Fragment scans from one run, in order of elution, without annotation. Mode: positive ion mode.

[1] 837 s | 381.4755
|mass/charge|rel_int|
|---:|---:|
|147.148|50|
|149.117|42|
|155.148|50|
|157.163|68|
|161.132|41|
|163.160|48|
|165.119|69|
|169.172|118|
|171.211|56|
|173.200|145|
|175.092|67|
|179.148|188|
|181.140|255|
|187.199|72|
|197.169|316|
|199.167|200|
|200.138|51|
|201.198|114|
|205.164|50|
|215.171|786|
|217.165|109|
|221.152|84|
|225.161|473|
|229.211|154|
|231.117|86|
|233.172|93|
|243.169|999|
|247.166|77|
|261.182|577|
|275.195|325|
|279.177|105|
|293.169|85|
|363.199|81|
|372.679|63|

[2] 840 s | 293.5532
|mass/charge|rel_int|
|---:|---:|
|187.229|227|
|215.209|251|
|233.224|999|

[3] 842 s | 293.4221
|mass/charge|rel_int|
|---:|---:|
|151.152|76|
|187.214|245|
|215.224|257|
|233.227|999|

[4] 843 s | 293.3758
|mass/charge|rel_int|
|---:|---:|
|145.179|51|
|151.067|105|
|187.231|301|
|205.154|71|
|215.214|224|
|233.246|999|
|261.088|44|

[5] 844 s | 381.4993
|mass/charge|rel_int|
|---:|---:|
|135.143|104|
|137.117|42|
|143.160|84|
|147.181|78|
|159.164|84|
|163.194|43|
|165.150|72|
|169.175|212|
|173.168|71|
|179.209|94|
|181.194|397|
|187.140|68|
|193.201|47|
|197.162|475|
|199.034|54|
|201.186|223|
|205.181|64|
|215.225|346|
|217.057|50|
|221.093|85|
|225.167|280|
|229.162|48|
|233.115|136|
|243.174|999|
|247.184|62|
|261.172|805|
|275.234|356|
|279.147|45|
|293.198|172|
|311.273|61|
|349.204|52|

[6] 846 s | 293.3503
|mass/charge|rel_int|
|---:|---:|
|215.196|219|
|233.229|999|

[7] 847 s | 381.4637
|mass/charge|rel_int|
|---:|---:|
|135.153|98|
|147.121|55|
|157.197|93|
|163.156|97|
|165.146|69|
|171.094|54|
|173.157|67|
|181.113|249|
|183.183|96|
|184.155|46|
|187.192|191|
|189.193|80|
|193.069|51|
|197.212|399|
|199.144|124|
|201.172|168|
|215.177|593|
|217.119|58|
|221.103|40|
|225.125|218|
|233.228|100|
|243.196|999|
|247.228|116|
|257.175|44|
|261.205|714|
|275.182|196|
|279.215|128|
|293.279|135|
|363.155|93|

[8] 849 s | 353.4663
|mass/charge|rel_int|
|---:|---:|
|147.165|68|
|155.193|54|
|159.195|83|
|168.200|46|
|173.191|160|
|175.193|56|
|183.203|193|
|187.213|82|
|189.111|53|
|201.189|355|
|211.178|155|
|219.222|226|
|229.209|999|
|247.206|757|
|265.232|649|
|283.218|45|

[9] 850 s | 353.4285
|mass/charge|rel_int|
|---:|---:|
|145.179|57|
|175.145|107|
|183.204|144|
|185.157|58|
|187.134|166|
|193.180|57|
|201.170|482|
|203.228|45|
|211.211|301|
|219.261|358|
|221.201|57|
|229.172|999|
|247.229|854|
|265.199|805|

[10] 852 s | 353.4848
|mass/charge|rel_int|
|---:|---:|
|159.130|67|
|173.179|93|
|179.161|44|
|183.175|222|
|187.220|89|
|201.208|452|
|219.212|217|
|229.186|999|
|247.202|735|
|265.212|722|

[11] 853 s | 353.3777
|mass/charge|rel_int|
|---:|---:|
|147.188|52|
|155.142|58|
|159.195|122|
|173.196|116|
|181.148|45|
|183.184|269|
|185.176|76|
|187.147|88|
|201.209|536|
|211.192|175|
|219.237|136|
|229.206|999|
|247.195|746|
|265.251|834|

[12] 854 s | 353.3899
|mass/charge|rel_int|
|---:|---:|
|137.114|42|
|147.150|61|
|155.195|74|
|157.180|63|
|159.198|139|
|165.150|57|
|173.157|67|
|183.209|162|
|187.166|138|
|201.181|334|
|211.191|159|
|219.212|264|
|229.202|999|
|247.193|639|
|265.197|798|

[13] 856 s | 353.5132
|mass/charge|rel_int|
|---:|---:|
|143.181|52|
|173.201|132|
|183.202|165|
|187.213|89|
|201.181|443|
|205.152|41|
|211.170|145|
|219.234|146|
|229.204|999|
|247.249|519|
|265.215|790|

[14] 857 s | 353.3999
|mass/charge|rel_int|
|---:|---:|
|143.184|51|
|147.164|47|
|151.187|55|
|157.200|64|
|159.199|56|
|171.188|43|
|181.211|50|
|183.202|296|
|187.173|151|
|201.227|559|
|203.191|60|
|211.197|166|
|219.223|209|
|229.187|999|
|247.241|671|
|265.189|735|

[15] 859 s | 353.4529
|mass/charge|rel_int|
|---:|---:|
|131.148|42|
|147.173|143|
|149.101|77|
|151.059|113|
|155.191|106|
|159.204|164|
|163.179|46|
|166.961|43|
|173.215|188|
|183.205|244|
|187.143|75|
|201.215|519|
|211.231|88|
|219.246|245|
|229.200|999|
|247.209|908|
|248.132|54|
|265.229|896|

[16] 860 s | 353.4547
|mass/charge|rel_int|
|---:|---:|
|107.116|44|
|111.148|54|
|123.109|43|
|125.150|131|
|131.148|67|
|144.179|49|
|159.179|54|
|163.180|49|
|173.223|209|
|183.204|449|
|185.191|128|
|187.228|216|
|189.064|63|
|193.194|145|
|201.180|664|
|203.193|52|
|205.135|85|
|211.208|350|
|219.203|553|
|221.218|44|
|229.208|939|
|230.226|49|
|247.203|999|
|265.206|988|
|283.159|161|

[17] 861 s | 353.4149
|mass/charge|rel_int|
|---:|---:|
|159.099|81|
|161.144|46|
|177.194|103|
|181.023|41|
|183.158|203|
|187.190|175|
|193.213|40|
|199.180|62|
|201.222|534|
|211.186|149|
|219.244|206|
|229.179|999|
|247.208|688|
|265.206|512|

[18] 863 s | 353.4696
|mass/charge|rel_int|
|---:|---:|
|131.173|41|
|147.117|126|
|153.124|57|
|161.163|73|
|169.216|49|
|183.198|336|
|185.196|47|
|187.198|91|
|194.179|56|
|201.210|436|
|211.190|280|
|219.209|239|
|221.148|45|
|229.213|999|
|247.197|963|
|265.213|860|

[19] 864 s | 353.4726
|mass/charge|rel_int|
|---:|---:|
|119.054|63|
|133.121|44|
|155.178|41|
|157.145|42|
|161.162|91|
|169.209|76|
|171.162|81|
|173.166|65|
|175.116|42|
|183.231|370|
|185.194|58|
|187.209|191|
|189.157|53|
|201.180|477|
|211.184|168|
|219.206|297|
|229.202|731|
|247.246|999|
|265.181|780|

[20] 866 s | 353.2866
|mass/charge|rel_int|
|---:|---:|
|131.171|63|
|145.170|55|
|161.145|64|
|173.174|219|
|176.992|41|
|182.086|49|
|183.194|370|
|187.226|102|
|201.220|387|
|203.234|50|
|219.210|328|
|229.218|999|
|247.203|476|
|265.256|639|
|283.242|40|

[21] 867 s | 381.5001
|mass/charge|rel_int|
|---:|---:|
|121.144|68|
|143.182|78|
|163.123|45|
|165.121|57|
|173.198|104|
|175.025|45|
|179.144|74|
|181.206|431|
|187.204|109|
|193.248|87|
|197.154|264|
|199.158|131|
|201.113|183|
|202.054|56|
|215.189|721|
|219.141|51|
|221.166|84|
|225.212|264|
|229.233|44|
|233.137|122|
|243.212|999|
|247.189|101|
|257.193|69|
|261.201|693|
|275.198|411|
|279.185|104|
|293.176|164|

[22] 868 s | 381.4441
|mass/charge|rel_int|
|---:|---:|
|119.154|46|
|143.148|65|
|148.078|46|
|157.189|107|
|161.170|130|
|163.191|72|
|165.036|57|
|173.173|185|
|179.183|69|
|181.182|283|
|183.152|41|
|187.188|219|
|193.023|60|
|197.197|312|
|199.212|116|
|201.195|190|
|205.216|106|
|215.181|539|
|219.206|69|
|225.185|467|
|233.217|128|
|243.165|999|
|261.164|673|
|262.210|42|
|275.181|137|
|279.273|72|
|293.231|149|
|331.151|41|

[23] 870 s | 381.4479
|mass/charge|rel_int|
|---:|---:|
|149.159|76|
|157.129|49|
|161.197|60|
|163.199|60|
|165.168|93|
|169.201|196|
|171.182|45|
|179.050|43|
|181.198|153|
|187.139|152|
|197.167|303|
|199.222|96|
|201.167|145|
|203.080|41|
|205.159|160|
|215.179|599|
|221.204|50|
|225.134|234|
|233.088|49|
|243.188|999|
|247.204|75|
|261.179|569|
|275.240|312|
|279.217|58|
|293.169|90|
|363.257|67|

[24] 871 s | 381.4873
|mass/charge|rel_int|
|---:|---:|
|149.150|97|
|161.162|116|
|163.173|103|
|169.171|54|
|173.158|92|
|179.119|109|
|181.214|164|
|183.137|41|
|187.178|78|
|191.199|84|
|197.179|263|
|199.184|123|
|201.214|190|
|203.141|60|
|205.171|80|
|215.154|360|
|225.205|274|
|229.264|48|
|233.122|97|
|243.163|999|
|257.220|81|
|261.169|746|
|275.146|349|
|279.216|124|
|293.202|110|
|363.293|62|

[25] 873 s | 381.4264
|mass/charge|rel_int|
|---:|---:|
|135.141|46|
|137.172|41|
|155.194|57|
|157.144|47|
|163.202|44|
|165.076|48|
|169.203|237|
|171.160|74|
|173.147|76|
|175.073|104|
|177.106|60|
|179.176|121|
|181.106|384|
|187.159|115|
|193.003|70|
|193.242|55|
|197.195|391|
|199.202|359|
|201.185|194|
|205.221|63|
|215.201|598|
|225.165|320|
|229.273|49|
|233.192|119|
|243.207|999|
|247.251|116|
|261.164|977|
|265.162|46|
|275.186|227|
|279.116|96|
|281.273|50|
|293.179|214|

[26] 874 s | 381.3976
|mass/charge|rel_int|
|---:|---:|
|135.167|84|
|141.186|46|
|157.176|125|
|161.177|102|
|165.139|50|
|169.213|59|
|171.203|116|
|181.202|254|
|183.197|89|
|184.093|41|
|187.134|145|
|191.240|58|
|197.141|336|
|199.208|159|
|201.177|231|
|205.129|49|
|215.234|567|
|217.192|42|
|221.225|59|
|225.157|318|
|233.104|62|
|243.178|999|
|247.227|123|
|261.204|813|
|275.180|219|
|293.245|68|
|331.199|42|

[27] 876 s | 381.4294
|mass/charge|rel_int|
|---:|---:|
|145.179|52|
|147.044|54|
|149.185|121|
|153.092|59|
|157.165|82|
|159.199|50|
|161.148|79|
|163.136|194|
|165.182|77|
|169.153|47|
|171.178|79|
|173.163|333|
|179.159|237|
|181.170|596|
|182.086|58|
|183.143|158|
|187.212|361|
|197.213|495|
|199.179|229|
|201.187|188|
|205.102|211|
|215.174|844|
|217.147|100|
|225.186|520|
|229.250|60|
|233.187|224|
|243.152|999|
|247.176|256|
|249.208|72|
|257.235|106|
|261.206|876|
|275.198|511|
|279.152|164|
|293.264|81|
|331.159|61|
|363.184|108|

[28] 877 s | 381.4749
|mass/charge|rel_int|
|---:|---:|
|145.119|46|
|159.164|76|
|161.158|179|
|163.148|111|
|169.196|198|
|171.188|122|
|173.154|153|
|179.185|68|
|181.128|263|
|187.218|133|
|189.093|83|
|191.151|42|
|197.173|414|
|199.155|110|
|201.216|160|
|205.181|86|
|215.186|699|
|221.190|52|
|225.168|217|
|229.252|87|
|233.208|82|
|243.186|999|
|247.143|173|
|257.934|45|
|261.207|544|
|275.214|332|
|279.169|101|
|280.203|64|
|293.203|167|

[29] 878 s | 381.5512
|mass/charge|rel_int|
|---:|---:|
|147.186|112|
|161.151|47|
|163.156|95|
|169.193|171|
|173.225|111|
|179.099|118|
|181.162|372|
|187.227|124|
|197.176|270|
|199.173|53|
|201.216|125|
|203.175|56|
|205.202|91|
|215.192|602|
|225.132|221|
|229.185|115|
|233.278|76|
|243.178|841|
|247.199|108|
|261.194|999|
|275.176|321|
|279.268|147|
|293.222|160|
|331.216|75|
|363.144|49|

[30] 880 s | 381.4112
|mass/charge|rel_int|
|---:|---:|
|141.148|90|
|147.167|46|
|149.073|42|
|157.206|41|
|161.152|82|
|163.205|85|
|165.150|45|
|166.203|53|
|169.217|104|
|171.172|69|
|173.204|233|
|175.141|49|
|179.153|118|
|181.179|369|
|184.177|47|
|187.219|160|
|191.196|49|
|197.173|346|
|199.164|306|
|200.921|49|
|201.196|171|
|205.155|67|
|215.162|721|
|225.198|456|
|233.188|154|
|243.192|979|
|247.201|90|
|257.273|62|
|261.201|999|
|275.191|208|
|279.236|82|
|293.128|66|

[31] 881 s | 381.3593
|mass/charge|rel_int|
|---:|---:|
|143.109|51|
|147.179|40|
|149.149|46|
|161.160|98|
|169.177|92|
|173.168|79|
|179.114|124|
|181.149|228|
|183.156|66|
|187.194|173|
|193.016|46|
|197.170|252|
|199.202|149|
|201.149|179|
|215.197|430|
|225.181|322|
|243.173|999|
|247.275|171|
|261.170|856|
|275.150|251|
|279.226|96|
|293.245|100|

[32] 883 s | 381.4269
|mass/charge|rel_int|
|---:|---:|
|143.187|50|
|145.188|97|
|149.157|53|
|159.173|64|
|161.125|45|
|163.185|45|
|166.187|42|
|169.197|160|
|171.204|78|
|173.191|65|
|175.182|52|
|179.211|186|
|181.181|377|
|183.170|90|
|184.194|68|
|187.217|54|
|197.160|372|
|199.240|125|
|201.165|147|
|205.233|86|
|207.195|64|
|215.200|583|
|217.154|66|
|225.155|209|
|231.276|45|
|233.176|72|
|243.199|999|
|247.186|188|
|257.147|46|
|261.210|782|
|275.188|280|
|279.195|79|
|293.183|140|

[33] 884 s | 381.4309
|mass/charge|rel_int|
|---:|---:|
|149.177|74|
|163.140|131|
|169.179|58|
|173.183|93|
|179.115|73|
|181.204|239|
|183.185|46|
|184.174|51|
|187.176|73|
|197.170|261|
|199.237|72|
|201.176|181|
|205.132|91|
|215.223|401|
|225.172|326|
|243.157|999|
|247.215|40|
|261.172|518|
|275.177|181|
|279.237|97|
|293.160|120|

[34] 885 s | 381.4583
|mass/charge|rel_int|
|---:|---:|
|149.116|53|
|155.183|45|
|159.143|66|
|163.178|202|
|165.079|60|
|166.169|47|
|169.216|271|
|173.207|127|
|175.123|45|
|179.180|90|
|181.158|310|
|183.224|57|
|184.162|41|
|187.208|196|
|189.237|66|
|197.172|584|
|199.150|198|
|201.158|171|
|203.136|71|
|205.162|82|
|211.211|42|
|215.166|667|
|219.228|41|
|225.182|443|
|229.204|53|
|233.144|102|
|243.194|827|
|247.057|46|
|247.290|51|
|261.194|999|
|275.207|326|
|279.278|104|
|293.156|197|
|331.180|43|
|349.205|41|
|363.229|59|

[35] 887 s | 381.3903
|mass/charge|rel_int|
|---:|---:|
|137.179|62|
|145.193|65|
|149.173|102|
|157.147|63|
|159.126|77|
|161.111|90|
|163.164|68|
|165.162|65|
|173.179|253|
|179.157|136|
|181.140|404|
|184.198|48|
|187.199|155|
|197.166|276|
|199.167|134|
|201.161|212|
|205.144|84|
|215.182|725|
|217.171|68|
|219.122|66|
|221.118|73|
|225.188|308|
|229.253|44|
|233.222|153|
|243.191|969|
|247.220|138|
|261.183|999|
|263.086|43|
|275.180|344|
|279.178|95|
|293.215|106|

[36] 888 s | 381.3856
|mass/charge|rel_int|
|---:|---:|
|145.113|40|
|157.194|153|
|161.160|146|
|163.201|75|
|165.151|47|
|169.180|209|
|173.177|89|
|179.157|250|
|181.202|240|
|183.161|63|
|184.098|49|
|189.157|46|
|197.182|245|
|199.163|143|
|201.163|322|
|205.124|52|
|215.174|589|
|225.155|217|
|243.175|999|
|247.176|68|
|261.208|710|
|275.194|280|
|279.213|86|
|293.163|70|

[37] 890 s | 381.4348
|mass/charge|rel_int|
|---:|---:|
|135.148|47|
|147.131|107|
|159.205|94|
|161.193|83|
|163.135|65|
|173.221|123|
|175.211|101|
|178.120|48|
|179.174|87|
|181.219|156|
|184.148|115|
|187.151|176|
|189.148|70|
|193.174|43|
|197.150|352|
|199.111|133|
|215.164|596|
|221.152|101|
|225.157|328|
|229.089|69|
|233.209|165|
|243.155|999|
|243.285|93|
|247.218|61|
|257.273|58|
|261.190|559|
|275.166|214|
|279.176|118|
|293.225|201|

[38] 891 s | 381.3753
|mass/charge|rel_int|
|---:|---:|
|135.178|94|
|161.152|109|
|169.199|169|
|171.216|67|
|173.199|81|
|175.187|63|
|179.181|144|
|181.182|238|
|187.222|78|
|197.186|212|
|199.185|188|
|201.127|176|
|205.127|68|
|215.209|459|
|219.161|74|
|221.148|52|
|225.179|282|
|229.200|42|
|233.220|48|
|243.193|999|
|247.256|109|
|261.188|681|
|275.157|308|
|279.232|162|
|293.216|121|

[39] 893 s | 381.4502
|mass/charge|rel_int|
|---:|---:|
|157.193|51|
|159.161|45|
|161.092|74|
|163.210|54|
|169.214|98|
|173.158|99|
|175.182|54|
|177.189|90|
|181.177|139|
|184.145|53|
|187.132|84|
|193.117|48|
|197.144|407|
|198.242|46|
|199.142|68|
|201.131|178|
|205.234|82|
|215.164|637|
|217.195|68|
|219.205|41|
|221.168|72|
|225.187|299|
|235.117|61|
|243.179|999|
|257.193|65|
|261.186|703|
|265.210|41|
|275.218|345|
|279.164|127|
|293.182|162|

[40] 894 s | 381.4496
|mass/charge|rel_int|
|---:|---:|
|157.179|42|
|159.144|47|
|163.148|77|
|165.136|42|
|169.164|93|
|173.157|121|
|179.151|87|
|181.173|80|
|182.180|44|
|187.209|90|
|197.220|111|
|199.173|124|
|201.145|161|
|213.151|40|
|215.223|322|
|217.198|55|
|225.171|169|
|233.155|45|
|243.170|999|
|244.016|42|
|247.164|105|
|261.212|534|
|275.233|291|
|279.233|109|

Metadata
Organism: Tithonia diversifolia
Sample: method: positive mode, ion trap; extract: methanol:water 7:3; material: leaves
Project: C.lacinia e T. diversifolia
Keywords: LC-MS, Chlosyne lacinia, Tithonia diversifolia
